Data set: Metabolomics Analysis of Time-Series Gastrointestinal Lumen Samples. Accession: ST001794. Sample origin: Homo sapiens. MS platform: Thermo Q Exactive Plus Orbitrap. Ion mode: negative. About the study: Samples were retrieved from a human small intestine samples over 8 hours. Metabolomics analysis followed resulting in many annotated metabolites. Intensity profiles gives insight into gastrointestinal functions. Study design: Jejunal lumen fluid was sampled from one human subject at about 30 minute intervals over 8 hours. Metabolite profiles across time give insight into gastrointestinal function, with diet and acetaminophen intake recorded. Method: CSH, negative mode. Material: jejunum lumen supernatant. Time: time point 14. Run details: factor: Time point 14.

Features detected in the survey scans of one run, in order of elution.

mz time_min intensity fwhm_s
137.0257 1.18 3.2e5 3
263.2004 1.18 1.9e5 4
201.9479 1.18 1.7e5 30
660.3473 1.18 1.1e5 3
238.8691 1.18 1.0e5 20
200.9484 1.19 2.0e5 21
171.1374 1.19 1.4e5 9
213.1321 1.19 1.2e5 6
771.3241 1.20 4.3e5 11
286.9106 1.21 6.4e5 13
288.9075 1.21 3.1e5 20
391.2237 1.21 1.2e5 4
194.9045 1.21 1.2e5 11
352.9274 1.21 1.1e5 3
137.0257 1.21 2.7e5 2
614.3288 1.21 1.0e5 4
123.9702 1.21 9.9e4 14
310.9008 1.22 2.2e5 41
358.9444 1.22 1.0e5 6
396.9289 1.23 1.4e5 6
213.0217 1.23 1.2e5 17
473.2804 1.24 2.5e5 5
285.1847 1.24 2.4e5 3
412.8942 1.24 1.0e5 2
497.2866 1.25 2.6e5 5
321.2092 1.25 1.7e5 5
435.2403 1.25 1.4e5 4
299.2002 1.25 1.3e5 3
236.9151 1.26 1.6e5 7
546.2791 1.26 3.0e5 4
474.8514 1.26 1.0e5 9
251.2004 1.27 9.3e5 4
604.3598 1.27 3.0e5 3
215.0031 1.27 2.7e5 35
713.3944 1.27 2.7e5 3
772.3275 1.27 2.4e5 4
425.2562 1.27 1.2e5 3
575.3411 1.27 1.2e5 2
689.3494 1.27 1.1e5 3
351.2196 1.28 2.8e5 5
212.0479 1.28 1.4e5 7
415.3050 1.28 1.3e5 7
471.3458 1.29 4.4e5 5
234.9742 1.29 2.8e5 83
209.9330 1.29 1.5e5 8
220.0187 1.29 1.4e5 3
445.2194 1.30 1.1e5 5
472.3493 1.31 1.6e5 4
567.3337 1.31 1.3e5 4
212.1031 1.31 1.0e5 6
126.9995 1.33 2.4e5 4
254.9597 1.33 2.3e5 14
116.9708 1.33 1.6e5 10
213.1350 1.33 1.3e5 13
336.9085 1.33 1.1e5 4
418.9117 1.33 1.0e5 3
336.9627 1.33 1.0e5 5
374.8929 1.34 1.5e5 13
246.9799 1.34 1.2e5 6
299.0049 1.34 1.2e5 6
364.8877 1.35 1.1e5 5
212.0480 1.35 1.6e5 3
599.3183 1.36 3.2e5 5
319.2263 1.36 1.5e5 4
414.8857 1.36 1.5e5 8
434.8592 1.37 1.0e5 4
212.0137 1.37 8.4e5 10
381.2030 1.37 4.9e5 3
126.9995 1.37 2.5e5 7
771.3237 1.37 2.1e5 3
657.3448 1.37 1.1e5 2
142.0393 1.37 1.0e5 5
473.1648 1.38 4.2e5 3
313.2160 1.38 1.9e5 3
332.2692 1.38 1.3e5 10
604.3595 1.38 1.1e5 2
357.1588 1.38 1.1e5 2
395.1876 1.39 1.0e6 4
515.3200 1.39 6.7e5 3
713.3943 1.40 3.4e5 3
578.3160 1.40 2.9e5 3
561.3255 1.40 2.8e5 3
143.1060 1.40 1.9e5 6
631.4737 1.40 1.7e5 3
283.2627 1.40 1.5e5 6
484.2505 1.40 1.4e5 2
653.3726 1.40 1.1e5 4
689.3498 1.40 1.1e5 3
205.1582 1.40 5.3e5 5
279.2315 1.40 1.8e5 4
166.0313 1.40 1.7e5 3
638.3255 1.40 1.2e5 3
140.9996 1.41 8.5e5 23
344.2791 1.41 1.3e5 3
138.5891 1.41 1.3e5 3
157.0852 1.41 1.1e5 5
679.3882 1.42 8.5e5 4
580.3594 1.42 7.5e5 4
480.3073 1.42 7.2e5 3
715.3655 1.42 5.7e5 3
636.3472 1.42 5.3e5 4
293.1744 1.42 4.6e5 8
244.0632 1.42 3.2e5 14
138.5858 1.42 3.0e5 3
537.3283 1.42 2.5e5 3
358.1497 1.42 2.2e5 6
524.2971 1.42 2.1e5 5
1049.6749 1.42 2.0e5 2
725.3937 1.42 1.6e5 3
556.3242 1.42 1.6e5 4
622.3315 1.42 1.5e5 3
491.2370 1.42 1.3e5 3
297.2420 1.42 1.3e5 4
118.0281 1.42 1.2e5 6
554.1029 1.42 1.2e5 2
471.3304 1.43 5.1e5 4
184.0419 1.43 4.1e5 13
530.2991 1.43 2.2e5 4
123.9003 1.43 1.6e5 3
213.0198 1.43 1.5e5 22
425.2195 1.43 1.4e5 3
198.0578 1.44 2.0e5 46
137.0257 1.44 3.9e5 10
772.5475 1.44 2.3e5 2
505.3735 1.44 1.2e5 5
421.2014 1.45 4.3e5 3
452.1825 1.45 3.2e5 4
256.2348 1.45 1.5e5 6
345.2027 1.46 6.0e5 4
453.1769 1.46 2.7e5 4
343.2246 1.46 2.5e5 3
323.2214 1.46 1.1e5 3
341.2285 1.46 9.9e4 2
435.2047 1.47 2.9e5 3
313.1925 1.47 2.6e5 3
395.2452 1.47 2.2e5 4
275.9489 1.47 2.0e5 2
431.2996 1.47 1.0e5 5
451.1806 1.47 1.1e6 4
577.4217 1.47 9.1e5 2
609.4893 1.47 5.6e5 4
335.1747 1.47 5.0e5 3
462.2659 1.47 3.7e5 4
361.1981 1.47 1.1e5 4
212.0548 1.48 3.2e5 12
156.9957 1.48 2.6e5 6
278.3021 1.48 2.5e5 3
135.0340 1.49 2.5e5 9
304.2112 1.49 1.6e5 5
441.2215 1.49 3.6e5 4
771.3238 1.50 1.9e5 3
215.0084 1.50 1.5e5 16
515.3201 1.51 2.7e5 3
212.0957 1.51 2.2e5 9
236.9150 1.51 1.6e5 9
353.0864 1.52 3.4e5 24
292.8902 1.52 2.8e5 12
178.9434 1.52 1.5e5 9
561.3255 1.52 1.1e5 3
253.2161 1.52 5.9e5 4
282.2506 1.52 1.6e5 9
213.1324 1.52 1.3e5 10
157.1217 1.53 6.4e5 5
233.9228 1.53 2.2e5 10
336.0793 1.53 1.6e5 9
202.9442 1.54 3.6e5 9
607.3830 1.54 2.6e5 4
244.0634 1.54 2.2e5 13
201.9480 1.54 1.5e5 7
288.9075 1.55 2.7e5 7
141.9808 1.55 1.1e5 7
237.8699 1.55 9.9e4 9
409.2034 1.55 5.9e5 3
679.3888 1.55 5.1e5 3
286.9106 1.55 5.1e5 7
715.3658 1.55 4.4e5 3
487.1808 1.55 3.3e5 3
215.0032 1.55 2.9e5 12
240.8693 1.55 1.7e5 6
236.9701 1.55 1.4e5 2
202.9859 1.55 1.4e5 10
123.9003 1.55 1.3e5 8
268.9000 1.55 1.1e5 4
463.3266 1.55 1.1e5 8
191.0544 1.55 1.1e5 9
445.2195 1.55 1.0e5 7
194.9045 1.55 1.0e5 3
395.2183 1.56 3.4e5 3
566.3441 1.56 2.3e5 3
439.2711 1.56 2.0e5 3
428.3153 1.56 1.9e5 4
511.3016 1.56 1.1e5 3
175.9515 1.56 1.1e5 5
211.2260 1.57 1.8e5 7
157.0854 1.57 1.3e5 6
417.2399 1.57 1.1e5 3
174.9605 1.57 1.0e5 3
556.3156 1.57 1.0e5 2
210.9303 1.58 5.9e5 26
469.2640 1.58 1.6e5 7
218.0050 1.58 1.4e5 15
662.3630 1.58 1.1e5 3
155.9453 1.58 2.9e5 12
363.2084 1.58 1.6e5 3
246.9799 1.58 1.3e5 4
226.0895 1.58 1.1e5 5
212.0201 1.59 9.4e5 6
396.9290 1.59 1.7e5 5
423.2193 1.59 1.4e5 2
501.1966 1.59 1.3e5 3
478.2919 1.60 5.7e5 4
409.2338 1.60 2.4e5 3
292.9447 1.60 1.7e5 10
200.9484 1.60 1.3e5 9
336.9084 1.60 1.2e5 6
568.3596 1.61 4.8e5 4
213.1323 1.61 1.3e5 5
377.2711 1.62 2.8e5 22
265.1467 1.62 1.1e5 12
374.8929 1.62 1.8e5 8
299.0049 1.62 1.7e5 3
414.8857 1.62 1.5e5 2
434.9306 1.62 1.0e5 2
314.9264 1.63 2.9e5 12
394.3311 1.63 1.3e5 3
352.9272 1.63 1.3e5 3
394.2589 1.63 1.2e5 3
140.9815 1.63 1.1e5 4
261.1333 1.64 3.1e5 3
135.0342 1.64 2.2e5 17
483.2976 1.65 1.2e5 2
137.0258 1.65 3.7e5 5
213.1356 1.65 1.3e5 14
215.0809 1.65 1.2e5 3
126.9996 1.66 2.9e5 12
436.2807 1.66 1.6e5 2
395.2185 1.66 1.3e5 3
116.0237 1.66 1.1e5 10
461.2773 1.67 2.8e5 2
485.3213 1.67 2.1e5 2
487.1808 1.67 1.5e5 3
409.2033 1.67 4.7e5 3
311.1752 1.67 3.4e5 3
197.0471 1.67 1.5e5 4
493.2076 1.68 1.7e5 3
254.2952 1.68 1.6e5 4
325.2734 1.68 1.6e5 3
293.2089 1.68 1.6e5 3
321.2032 1.69 6.1e5 4
417.2217 1.69 5.6e5 4
341.2679 1.69 4.1e5 3
585.4900 1.69 3.3e5 4
299.2213 1.69 2.5e5 3
438.2660 1.69 2.2e5 2
397.2018 1.69 2.0e5 4
317.2289 1.69 1.3e5 3
353.1948 1.69 1.0e6 4
529.4213 1.69 6.3e5 3
489.2757 1.69 4.2e5 4
254.1437 1.69 2.1e5 2
611.4243 1.69 2.0e5 2
212.0923 1.70 3.4e5 43
605.4769 1.71 8.8e5 3
427.1804 1.71 6.4e5 5
220.0188 1.71 1.4e5 7
279.2316 1.72 3.8e5 6
278.2193 1.72 2.9e5 3
633.3630 1.72 1.4e5 3
307.2265 1.72 2.7e5 3
368.2454 1.72 2.6e5 13
336.9626 1.73 1.2e5 2
292.9446 1.74 1.9e5 10
211.2256 1.74 1.7e5 2
141.9808 1.74 1.3e5 4
262.0198 1.75 1.5e5 9
336.9084 1.75 1.1e5 2
199.1690 1.75 1.1e5 4
269.2477 1.75 1.1e5 5
116.9327 1.75 1.1e5 4
505.3730 1.75 9.9e4 3
261.1333 1.76 3.6e5 4
310.9008 1.76 2.3e5 25
256.2351 1.76 1.5e5 4
200.9485 1.76 1.4e5 2
136.9351 1.76 1.0e5 7
554.3441 1.77 5.7e5 3
212.0203 1.77 7.8e5 2
331.2659 1.77 6.1e5 12
173.9559 1.77 4.3e5 25
650.3626 1.77 2.3e5 4
124.9666 1.77 2.0e5 7
233.9228 1.77 2.0e5 11
494.3235 1.77 1.7e5 3
405.2395 1.77 1.4e5 3
415.3051 1.77 1.1e5 2
241.2160 1.78 1.1e6 4
158.9738 1.78 8.7e5 65
358.2504 1.78 5.9e5 3
369.2390 1.78 5.3e5 23
461.2768 1.78 3.7e5 2
202.9442 1.78 3.1e5 10
322.2735 1.78 1.5e5 3
469.2637 1.78 1.5e5 10
544.3153 1.78 1.4e5 3
466.2916 1.78 1.3e5 3
240.8694 1.78 1.3e5 4
209.9329 1.78 1.3e5 9
148.1114 1.78 1.2e5 3
407.2552 1.78 1.1e5 3
393.2935 1.78 1.1e5 3
463.2740 1.78 1.1e5 3
431.2995 1.78 9.9e4 4
382.2947 1.79 6.8e5 3
447.2168 1.79 1.6e5 2
159.9739 1.79 1.2e5 4
399.2192 1.80 4.2e5 4
137.0258 1.80 3.4e5 4
368.2785 1.80 1.5e5 2
213.0217 1.80 1.3e5 7
635.5058 1.80 1.3e5 3
477.1962 1.80 5.9e5 3
339.2082 1.80 1.4e5 4
385.2344 1.81 8.6e5 4
313.2162 1.81 3.5e5 3
361.1899 1.81 2.2e5 4
371.2187 1.81 1.3e5 3
358.9445 1.81 1.3e5 2
236.9700 1.81 1.1e5 4
374.8930 1.82 1.7e5 6
393.2829 1.83 1.1e5 4
551.3418 1.84 1.3e5 2
123.9003 1.84 1.1e5 6
352.9275 1.84 9.9e4 7
135.0343 1.85 2.0e5 6
282.2507 1.85 1.3e5 3
227.2004 1.85 1.3e5 6
418.9114 1.85 1.2e5 4
246.9799 1.85 1.1e5 6
373.2578 1.85 7.4e5 3
261.1332 1.85 2.5e5 3
211.2252 1.85 2.1e5 4
577.3571 1.86 7.4e5 3
553.3128 1.86 5.8e5 3
314.9264 1.86 2.9e5 11
414.8855 1.86 1.3e5 4
223.0188 1.86 1.3e5 3
517.3357 1.87 1.0e5 3
254.9597 1.88 2.7e5 13
116.9708 1.88 1.9e5 4
213.1330 1.88 1.1e5 2
212.0201 1.88 8.9e5 2
323.2191 1.88 1.1e5 2
358.1498 1.89 1.7e5 1
178.9434 1.89 1.3e5 2
140.9996 1.90 8.7e5 5
126.9995 1.90 3.0e5 5
156.9958 1.90 2.6e5 2
256.2354 1.90 2.1e5 1
283.2629 1.90 2.0e5 7
293.1750 1.90 4.2e5 3
437.2193 1.90 3.3e5 2
343.2440 1.90 2.9e5 1
304.2139 1.92 3.1e5 2
562.4803 1.92 3.9e5 3
345.2396 1.93 7.5e5 4
663.4556 1.93 1.1e6 4
317.2047 1.93 8.5e5 4
139.8706 1.93 4.2e5 2
139.8679 1.93 4.1e5 3
453.1961 1.94 1.1e6 7
214.0790 1.95 9.3e5 26
156.0108 1.95 9.0e5 22
337.1905 1.96 9.6e5 6
455.1921 1.96 3.0e5 2
140.9997 1.96 8.5e5 13
464.2815 1.96 8.1e5 5
373.2578 1.96 7.3e5 3
363.2149 1.96 4.7e5 3
437.2199 1.96 3.0e5 2
279.1405 1.97 1.0e6 2
198.0578 1.97 5.7e5 1
365.2261 1.97 4.5e5 3
135.0342 1.98 2.9e5 8
253.2160 1.98 3.0e5 6
212.9262 1.98 2.9e5 4
211.2258 1.98 2.6e5 3
212.0958 2.00 2.5e5 6
461.2893 2.00 2.4e5 2
213.1332 2.00 1.4e5 6
118.0281 2.00 1.3e5 3
276.9415 2.00 1.3e5 4
197.0472 2.00 1.0e5 5
329.2472 2.00 1.0e6 4
327.2892 2.00 2.5e5 5
142.9772 2.00 2.3e5 4
212.0999 2.00 1.9e5 4
469.2638 2.00 1.5e5 5
414.8855 2.00 1.4e5 5
582.3756 2.00 1.2e5 2
577.3573 2.01 4.9e5 3
